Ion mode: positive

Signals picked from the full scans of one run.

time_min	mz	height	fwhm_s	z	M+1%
15.47	145.959	5.0e1	7	-	-
15.48	522.504	1.2e2	4	-	-
15.48	628.598	6.7e1	8	-	-
15.48	243.892	4.8e1	5	-	-
15.48	718.749	3.4e1	5	-	-
15.48	627.555	2.9e1	3	-	-
15.48	684.701	2.1e1	3	-	-
15.49	644.624	7.8e1	4	-	-
15.49	507.467	2.8e1	5	-	-
15.50	700.678	4.4e1	7	-	-
15.50	470.467	4.3e1	9	-	-
15.50	483.478	2.7e1	4	-	-
15.50	101.964	1.7e1	5	-	-
15.51	574.544	1.1e2	21	-	-
15.51	565.566	8.6e1	5	-	-
15.51	140.996	8.6e1	5	-	-
15.51	672.660	7.6e1	11	-	-
15.51	570.568	4.5e1	5	-	-
15.52	596.614	1.1e2	12	-	-
15.52	334.320	7.4e1	4	-	-
15.52	551.549	7.4e1	10	-	-
15.52	631.608	5.0e1	11	-	-
15.52	645.619	4.5e1	8	-	-
15.53	520.498	9.4e1	3	-	-
15.53	635.631	5.3e1	5	-	-
15.53	692.701	3.9e1	3	-	-
15.53	457.335	3.9e1	4	-	-
15.53	643.606	3.7e1	4	-	-
15.53	138.979	2.7e1	10	-	-
15.53	114.018	2.7e1	11	-	-
15.53	284.914	2.4e1	4	-	-
15.53	736.724	1.8e1	6	-	-
15.53	648.660	8.9e1	10	-	-
15.53	496.498	8.8e1	5	-	-
15.53	591.567	6.3e1	6	-	-
15.53	676.686	6.2e1	6	-	-
15.53	547.510	4.8e1	5	-	-
15.53	413.277	2.7e1	2	-	-
15.53	493.461	2.1e1	4	-	-
15.54	525.517	7.5e1	9	-	-
15.54	676.670	5.2e1	5	-	-
15.55	609.616	7.1e1	10	-	-
15.55	186.988	5.8e1	5	-	-
15.55	514.536	3.7e1	5	-	-
15.56	596.622	1.1e2	5	-	-
15.57	512.521	9.4e1	14	-	-
15.57	507.260	3.5e1	4	-	-
15.57	519.481	2.8e1	4	-	-
15.57	100.965	1.4e1	3	-	-
15.58	675.662	4.6e1	9	-	-
15.58	136.028	2.2e1	3	-	-
15.58	602.580	1.1e2	3	1	60
15.58	660.651	7.9e1	6	-	-
15.58	549.526	6.5e1	4	-	-
15.58	692.710	5.0e1	3	-	-
15.59	588.550	1.0e2	4	-	-
15.59	141.984	8.6e1	5	-	-
15.59	520.493	7.9e1	4	-	-
15.59	494.482	7.9e1	5	-	-
15.59	628.593	7.7e1	4	-	-
15.59	563.536	6.9e1	10	-	-
15.59	639.649	5.0e1	4	-	-
15.59	740.720	1.6e1	4	-	-
15.59	186.000	1.6e1	3	-	-
15.60	496.489	9.0e1	3	1	42
15.60	506.485	7.2e1	6	-	-
15.60	619.602	7.0e1	5	-	-
15.60	672.643	5.4e1	4	-	-
15.60	649.639	5.4e1	2	-	-
15.60	516.449	3.1e1	5	-	-
15.60	774.760	1.5e1	4	-	-
15.61	569.571	6.2e1	3	-	-
15.61	549.544	4.5e1	4	-	-
15.61	677.677	4.1e1	5	-	-
15.61	115.967	4.0e1	6	-	-
15.61	125.975	1.5e1	5	-	-
15.62	650.658	1.0e2	7	-	-
15.62	664.685	9.2e1	8	-	-
15.62	688.670	6.0e1	6	-	-
15.62	481.462	2.9e1	8	-	-
15.63	648.646	1.1e2	8	-	-
15.63	652.671	8.2e1	3	-	-
15.63	480.464	5.0e1	18	-	-
15.64	632.623	1.1e2	24	1	49
15.64	582.603	9.6e1	3	-	-
15.64	644.625	8.2e1	13	-	-
15.64	532.491	6.8e1	5	-	-
15.64	539.193	4.7e1	5	-	-
15.64	468.453	3.9e1	5	-	-
15.65	614.573	9.4e1	6	-	-
15.65	186.986	5.4e1	4	-	-
15.65	483.471	2.9e1	6	-	-
15.66	311.259	5.3e1	3	-	-
15.66	518.480	4.9e1	3	-	-
15.67	662.661	9.1e1	5	-	-
15.67	689.674	4.7e1	7	-	-
15.68	384.355	9.2e1	9	-	-
15.68	527.539	4.2e1	4	-	-
15.69	510.503	1.1e2	11	-	-
15.69	593.597	9.1e1	8	-	-
